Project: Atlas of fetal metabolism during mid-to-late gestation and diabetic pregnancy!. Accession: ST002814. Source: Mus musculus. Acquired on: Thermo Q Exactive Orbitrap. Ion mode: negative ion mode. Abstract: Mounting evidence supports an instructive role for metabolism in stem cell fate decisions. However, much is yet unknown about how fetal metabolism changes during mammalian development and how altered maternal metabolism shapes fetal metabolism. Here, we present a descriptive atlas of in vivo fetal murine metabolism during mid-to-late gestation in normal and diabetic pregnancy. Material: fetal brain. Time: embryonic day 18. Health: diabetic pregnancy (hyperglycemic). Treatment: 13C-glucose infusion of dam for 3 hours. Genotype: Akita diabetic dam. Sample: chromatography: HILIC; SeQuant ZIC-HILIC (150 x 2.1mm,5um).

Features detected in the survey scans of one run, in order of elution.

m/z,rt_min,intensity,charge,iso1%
79.9551,0.78,3.8e4,-,-
232.9226,0.84,1.0e4,-,-
182.9460,0.89,3.2e4,-,-
167.0516,0.89,2.4e4,-,-
166.0677,0.89,1.4e4,-,-
184.9425,0.89,1.1e4,-,-
166.0456,0.95,2.7e4,-,-
166.0304,0.95,2.7e4,-,-
182.9554,1.01,6.6e4,-,-
182.9294,1.06,3.4e4,-,-
199.9517,1.11,9.6e3,-,-
166.0455,1.17,2.8e4,-,-
569.2594,1.34,8.1e4,-,-
857.5115,1.39,2.2e5,1,55
865.4958,1.39,2.1e5,-,-
878.4918,1.39,1.3e5,-,-
760.5111,1.39,1.2e5,-,-
416.7574,1.39,9.0e4,-,-
182.9897,1.39,8.4e4,-,-
867.5070,1.39,6.6e4,-,-
832.5071,1.44,2.2e5,1,46
788.5125,1.44,2.0e5,1,48
722.5080,1.44,1.2e5,-,-
772.5228,1.44,1.2e5,1,79
806.4907,1.44,1.1e5,-,-
774.5383,1.44,9.7e4,-,-
305.2461,1.49,2.0e5,-,-
864.5328,1.49,2.0e5,1,55
283.3159,1.49,1.5e5,-,-
894.5778,1.49,1.5e5,1,55
814.5172,1.49,1.3e5,-,-
331.2618,1.49,1.2e5,-,-
91.1754,1.49,1.2e5,-,-
121.3204,1.49,1.2e5,-,-
335.1500,1.49,1.0e5,-,-
367.3554,1.49,1.0e5,-,-
88.1723,1.49,9.2e4,-,-
90.9514,1.49,6.6e4,-,-
345.1272,1.49,6.1e4,-,-
285.2200,1.53,2.1e5,-,-
